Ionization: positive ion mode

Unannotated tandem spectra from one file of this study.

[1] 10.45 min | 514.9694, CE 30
strong (>30%): 341.043 366.039 369.038 468.963 514.968
medium (5-30%): 51.043 52.898 68.066 110.960 114.973 144.897 155.854 158.884 262.959 307.949 310.948 317.696 333.712 333.759 338.045 339.025 347.000 349.660 357.384 378.936 387.867 390.987 395.486 454.690 490.123

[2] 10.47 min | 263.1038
strong (>30%): 263.104
medium (5-30%): 262.106

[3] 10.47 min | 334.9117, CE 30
strong (>30%): 232.890 288.880
medium (5-30%): 58.933 203.887 209.202 221.898 230.875 244.890 248.884 260.885 270.869 311.895
weak (<5%): 50.013 68.961 95.085 104.069 107.049 115.039 118.115 118.839 163.844 175.901 176.903 184.872 185.877 194.905 199.046 215.127 222.065 231.989 238.002 273.284 279.261 293.886 308.698 313.193

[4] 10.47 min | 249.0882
strong (>30%): 249.088
medium (5-30%): 248.090

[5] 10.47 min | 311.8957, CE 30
strong (>30%): 72.001 91.040 96.120 102.004 108.910 116.032 116.950 119.128 119.883 124.845 126.993 127.023 127.132 127.893 147.862 157.185 173.810 181.852 192.842 192.879 196.896 200.179 207.167 209.202 218.936 223.111 225.144 230.940 232.889 260.740 272.808 274.025 286.916 288.879 292.354 296.273

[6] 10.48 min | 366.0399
strong (>30%): 363.041 366.040

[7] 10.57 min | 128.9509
strong (>30%): 126.128 128.951

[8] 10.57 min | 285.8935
strong (>30%): 285.894

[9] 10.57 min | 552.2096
strong (>30%): 552.210

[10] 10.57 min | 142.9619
strong (>30%): 139.963 142.959 142.962

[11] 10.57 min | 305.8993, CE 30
strong (>30%): 53.026 54.975 58.059 62.980 63.091 67.046 75.100 85.121 130.911 130.970 135.834 142.032 144.973 151.872 171.037 174.054 177.025 184.913 187.965 197.805 198.979 206.071 209.205 226.894 234.991 239.180 260.891 264.871 275.899 278.168 282.883 286.169 290.121

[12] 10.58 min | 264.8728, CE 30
strong (>30%): 226.893 254.888
medium (5-30%): 53.035 54.942 55.064 58.020 61.902 65.893 85.918 89.942 93.942 98.116 102.875 110.897 115.998 124.916 128.103 145.072 149.137 158.187 167.994 170.039 177.091 182.967 195.807 208.883 209.200 209.201 209.205 215.159 216.900 219.934 221.141 251.303 264.873
weak (<5%): 59.933

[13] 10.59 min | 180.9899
strong (>30%): 180.990

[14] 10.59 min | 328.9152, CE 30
strong (>30%): 226.893 254.888 264.873 282.883
medium (5-30%): 52.971 52.995 55.999 86.074 98.985 105.057 132.066 142.114 172.986 188.897 190.199 192.823 199.803 203.013 207.222 208.883 211.130 236.878 245.298 246.863 256.154 269.196 287.887 288.986 301.110 305.897 305.900 314.315 322.806 323.232
weak (<5%): 208.257 238.228

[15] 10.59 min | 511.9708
strong (>30%): 508.972 511.971
medium (5-30%): 509.975

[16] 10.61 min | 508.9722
strong (>30%): 508.972

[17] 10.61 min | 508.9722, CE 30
strong (>30%): 363.041 462.966 508.972
medium (5-30%): 248.962 266.972 276.957 304.004 304.952 315.020 316.004 333.029 333.031 335.046 365.041 444.955
weak (<5%): 81.920 156.140 203.846 254.064 274.940 274.943 287.927 301.989 322.012 331.822 336.039 349.024 351.848 355.755 363.015 394.892 394.895 403.422 406.773 423.361 503.697

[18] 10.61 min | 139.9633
strong (>30%): 139.963

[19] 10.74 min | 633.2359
strong (>30%): 633.236

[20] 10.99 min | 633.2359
strong (>30%): 633.236

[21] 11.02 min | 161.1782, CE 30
strong (>30%): 72.081 73.085
medium (5-30%): 127.131
weak (<5%): 89.108 90.111 126.128 133.065 144.158

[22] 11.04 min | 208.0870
strong (>30%): 208.087

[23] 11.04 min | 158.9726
strong (>30%): 158.973

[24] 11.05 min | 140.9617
strong (>30%): 140.962

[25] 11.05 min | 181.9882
strong (>30%): 181.988

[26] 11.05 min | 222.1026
strong (>30%): 222.103

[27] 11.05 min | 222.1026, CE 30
strong (>30%): 51.946 51.954 56.943 58.066 61.002 62.912 67.887 67.890 67.943 67.967 68.966 68.968 68.971 68.973 69.013 70.066 72.081 74.987 76.093 81.993 86.071 87.067 87.069 89.108 91.055 93.983 96.132 96.958 102.895 108.977 109.926 119.049 124.030 134.859 135.044 135.997

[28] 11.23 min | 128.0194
strong (>30%): 126.128
medium (5-30%): 128.019

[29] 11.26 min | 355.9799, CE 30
strong (>30%): 50.079 59.042 59.066 59.075 60.981 63.030 68.083 98.974 99.046 101.011 111.121 120.147 121.030 128.136 138.100 143.868 144.040 161.914 162.153 200.001 202.144 206.999 218.983 226.106 245.911 262.711 263.849 267.134 272.305 274.126 282.266 299.747 325.720 350.385

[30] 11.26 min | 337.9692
strong (>30%): 337.969
